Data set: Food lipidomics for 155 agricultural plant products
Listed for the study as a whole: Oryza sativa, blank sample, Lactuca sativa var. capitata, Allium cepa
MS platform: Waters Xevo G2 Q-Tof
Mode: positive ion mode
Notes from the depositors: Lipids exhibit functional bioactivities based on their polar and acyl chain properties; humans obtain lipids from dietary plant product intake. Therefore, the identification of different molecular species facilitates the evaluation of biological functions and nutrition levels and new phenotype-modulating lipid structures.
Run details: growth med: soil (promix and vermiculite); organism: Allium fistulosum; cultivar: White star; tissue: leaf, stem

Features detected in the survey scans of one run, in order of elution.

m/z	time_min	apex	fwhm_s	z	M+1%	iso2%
291.0479	0.25	3.1e2	3	-	-	-
203.1144	0.26	7.2e2	6	-	-	-
211.9955	0.26	4.6e2	5	-	-	-
177.0554	0.27	1.6e3	6	-	-	-
543.0001	0.27	1.5e3	4	-	-	-
368.9685	0.27	1.4e3	3	-	-	-
568.9843	0.27	1.1e3	6	-	-	-
350.9655	0.27	1.1e3	3	-	-	-
352.9776	0.27	1.1e3	4	-	-	-
424.9708	0.27	8.4e2	2	-	-	-
325.1103	0.27	7.7e2	5	-	-	-
384.9543	0.27	7.7e2	4	-	-	-
268.1050	0.27	6.2e2	5	-	-	-
233.0803	0.27	5.3e2	3	-	-	-
130.1608	0.27	4.7e2	6	-	-	-
104.1066	0.27	4.4e2	3	-	-	-
171.1488	0.27	3.8e2	3	-	-	-
169.0877	0.27	3.3e2	6	-	-	-
378.9945	0.28	1.4e3	4	-	-	-
304.9761	0.28	1.4e3	3	-	-	-
317.9648	0.28	1.2e3	3	-	-	-
424.9870	0.28	1.1e3	5	-	-	-
163.0629	0.28	9.1e2	5	-	-	-
574.9858	0.28	8.4e2	4	-	-	-
342.9971	0.28	7.7e2	3	-	-	-
232.9530	0.28	7.4e2	3	-	-	-
546.9879	0.28	7.3e2	2	-	-	-
539.9800	0.28	7.3e2	4	-	-	-
253.0110	0.28	6.8e2	5	-	-	-
183.0151	0.28	6.3e2	2	-	-	-
151.0756	0.28	6.2e2	7	-	-	-
541.9918	0.28	6.0e2	4	-	-	-
253.0676	0.28	5.8e2	4	-	-	-
198.0991	0.28	5.7e2	3	-	-	-
397.0696	0.28	4.2e2	4	-	-	-
280.9710	0.28	4.0e2	3	-	-	-
322.9832	0.28	3.5e2	3	-	-	-
296.9697	0.28	3.2e2	4	-	-	-
370.0651	0.29	1.3e3	5	-	-	-
410.9757	0.29	1.1e3	4	-	-	-
215.0582	0.29	1.1e3	2	-	-	-
466.9927	0.29	1.1e3	4	-	-	-
315.0188	0.29	1.1e3	5	-	-	-
557.0097	0.29	1.0e3	4	-	-	-
223.0490	0.29	9.8e2	5	-	-	-
213.0068	0.29	9.4e2	4	-	-	-
379.0230	0.29	9.3e2	4	-	-	-
333.0078	0.29	9.2e2	3	-	-	-
243.0511	0.29	5.5e2	5	-	-	-
329.0524	0.29	5.4e2	5	-	-	-
427.1582	0.29	3.5e2	4	-	-	-
153.0556	0.29	3.4e2	8	-	-	-
528.9763	0.29	3.1e2	4	-	-	-
379.0127	0.30	1.5e3	4	-	-	-
449.0148	0.30	1.4e3	4	-	-	-
553.0150	0.30	1.2e3	7	-	-	-
268.0179	0.30	1.1e3	5	-	-	-
249.0100	0.30	9.8e2	3	-	-	-
113.0598	0.30	9.1e2	4	-	-	-
407.0219	0.30	9.0e2	6	-	-	-
679.0523	0.30	8.5e2	4	-	-	-
223.0462	0.30	8.2e2	6	-	-	-
232.0810	0.30	6.9e2	6	-	-	-
121.0659	0.30	6.5e2	6	-	-	-
491.0177	0.30	6.2e2	5	-	-	-
479.0276	0.30	5.6e2	6	-	-	-
181.0365	0.30	5.5e2	4	-	-	-
213.0441	0.30	5.0e2	3	-	-	-
138.0934	0.30	4.9e2	3	-	-	-
697.0432	0.30	4.6e2	6	-	-	-
515.0470	0.30	4.5e2	7	-	-	-
406.9693	0.30	4.4e2	5	-	-	-
197.0449	0.31	1.6e3	7	-	-	-
269.0340	0.31	1.3e3	5	-	-	-
477.0373	0.31	1.3e3	3	-	-	-
447.0100	0.31	1.2e3	5	-	-	-
145.0339	0.31	1.2e3	6	-	-	-
256.9794	0.31	1.1e3	7	-	-	-
500.0491	0.31	1.1e3	5	-	-	-
101.0440	0.31	1.0e3	4	-	-	-
361.0365	0.31	1.0e3	5	-	-	-
358.0279	0.31	1.0e3	3	-	-	-
427.0141	0.31	9.6e2	6	-	-	-
225.1482	0.31	9.3e2	3	-	-	-
410.1646	0.31	9.2e2	5	-	-	-
538.0115	0.31	8.5e2	3	-	-	-
453.0036	0.31	7.7e2	7	-	-	-
212.9890	0.31	6.6e2	4	-	-	-
713.0186	0.31	6.3e2	3	-	-	-
433.0416	0.31	6.3e2	3	-	-	-
407.0284	0.31	6.2e2	5	-	-	-
524.9990	0.31	6.2e2	5	-	-	-
697.0544	0.31	6.0e2	6	-	-	-
518.0529	0.31	5.6e2	4	-	-	-
383.0254	0.31	5.6e2	5	-	-	-
231.0477	0.31	5.3e2	4	-	-	-
364.9756	0.31	5.1e2	5	-	-	-
191.1433	0.32	1.6e3	6	-	-	-
504.0430	0.32	1.5e3	6	-	-	-
371.0281	0.32	1.5e3	4	-	-	-
387.0254	0.32	1.3e3	4	-	-	-
393.1878	0.32	6.4e2	3	-	-	-
475.0164	0.32	6.0e2	6	-	-	-
133.1010	0.32	4.9e2	6	-	-	-
225.0093	0.32	4.2e2	4	-	-	-
389.0280	0.32	1.1e3	6	-	-	-
552.9987	0.32	8.2e2	2	-	-	-
417.0328	0.32	6.7e2	4	-	-	-
182.1903	0.32	5.9e2	3	-	-	-
371.2091	0.32	5.6e2	5	-	-	-
313.1051	0.32	5.4e2	6	-	-	-
118.0841	0.32	4.9e2	5	-	-	-
268.0267	0.32	4.8e2	4	-	-	-
713.0465	0.32	4.1e2	6	-	-	-
493.0409	0.32	3.9e2	3	-	-	-
315.0526	0.32	3.8e2	4	-	-	-
516.0835	0.32	3.7e2	3	-	-	-
147.0078	0.32	3.6e2	3	-	-	-
681.0572	0.33	1.3e3	5	-	-	-
551.0182	0.33	1.2e3	7	-	-	-
533.0241	0.33	1.1e3	7	-	-	-
255.0868	0.33	9.9e2	7	-	-	-
342.0484	0.33	6.5e2	4	-	-	-
518.0259	0.33	6.5e2	5	-	-	-
523.0366	0.33	6.2e2	5	-	-	-
326.0424	0.33	5.0e2	4	-	-	-
321.0065	0.33	4.9e2	7	-	-	-
301.0474	0.33	3.6e2	5	-	-	-
167.1066	0.33	3.1e2	3	-	-	-
393.0192	0.33	2.9e2	5	-	-	-
507.0502	0.34	1.6e3	6	-	-	-
137.0098	0.34	1.4e3	6	-	-	-
521.0429	0.34	1.4e3	4	-	-	-
206.9975	0.34	1.4e3	6	-	-	-
197.1171	0.34	7.5e2	5	-	-	-
211.0281	0.34	6.9e2	4	-	-	-
403.0103	0.34	6.0e2	6	-	-	-
127.0199	0.34	5.2e2	6	-	-	-
561.1027	0.34	5.2e2	3	-	-	-
319.0295	0.34	4.9e2	3	-	-	-
143.0023	0.34	4.8e2	3	-	-	-
155.1049	0.34	4.5e2	6	-	-	-
509.0280	0.34	3.8e2	3	-	-	-
509.0475	0.34	3.8e2	3	-	-	-
181.1245	0.34	3.7e2	3	-	-	-
208.0071	0.34	3.1e2	3	-	-	-
504.0620	0.35	1.4e3	8	-	-	-
461.0022	0.35	9.8e2	4	-	-	-
431.0345	0.35	8.0e2	6	-	-	-
414.0472	0.35	6.9e2	4	-	-	-
171.1421	0.35	4.7e2	4	-	-	-
412.0288	0.35	4.7e2	3	-	-	-
353.0398	0.35	4.4e2	3	-	-	-
158.9947	0.35	4.4e2	6	-	-	-
442.9899	0.35	4.3e2	2	-	-	-
122.9943	0.36	1.4e3	5	-	-	-
101.0416	0.36	1.0e3	4	-	-	-
197.0071	0.36	9.9e2	3	-	-	-
518.0373	0.36	5.8e2	4	-	-	-
430.0283	0.36	5.0e2	3	-	-	-
165.0210	0.36	4.8e2	3	-	-	-
125.0080	0.36	4.7e2	2	-	-	-
133.0490	0.36	4.4e2	4	-	-	-
190.9588	0.36	4.3e2	3	-	-	-
287.0505	0.36	3.2e2	3	-	-	-
313.0085	0.36	2.8e2	4	-	-	-
179.0033	0.37	1.6e3	6	-	-	-
331.0009	0.37	8.5e2	5	-	-	-
147.0116	0.37	7.9e2	2	-	-	-
303.0612	0.37	5.1e2	2	-	-	-
168.9821	0.37	1.2e3	6	-	-	-
417.0745	0.37	1.1e3	5	-	-	-
136.9555	0.37	1.0e3	3	-	-	-
115.0785	0.37	7.2e2	2	-	-	-
343.0544	0.37	6.9e2	2	-	-	-
567.0154	0.37	5.0e2	5	-	-	-
371.0070	0.37	4.9e2	2	-	-	-
471.0954	0.37	4.2e2	3	-	-	-
287.0059	0.38	1.1e3	5	-	-	-
219.0355	0.38	1.0e3	3	-	-	-
411.0634	0.38	9.8e2	6	-	-	-
327.0642	0.38	8.5e2	3	-	-	-
416.0522	0.38	6.0e2	2	-	-	-
695.0313	0.38	5.6e2	3	-	-	-
166.0442	0.38	3.5e2	3	-	-	-
141.0751	0.38	3.4e2	3	-	-	-
177.9896	0.38	2.9e2	2	-	-	-
275.0286	0.38	6.5e2	2	-	-	-
201.0417	0.38	6.0e2	10	-	-	-
227.1610	0.38	5.7e2	2	-	-	-
164.0277	0.38	4.0e2	3	-	-	-
171.1536	0.39	1.0e3	2	-	-	-
329.0729	0.39	7.5e2	4	-	-	-
354.9974	0.39	6.3e2	3	-	-	-
314.9688	0.39	5.7e2	3	-	-	-
170.1304	0.39	5.6e2	8	-	-	-
146.0176	0.39	5.0e2	6	-	-	-
161.0996	0.39	4.2e2	2	-	-	-
167.0377	0.39	3.6e2	4	-	-	-
237.0455	0.39	1.6e3	7	-	-	-
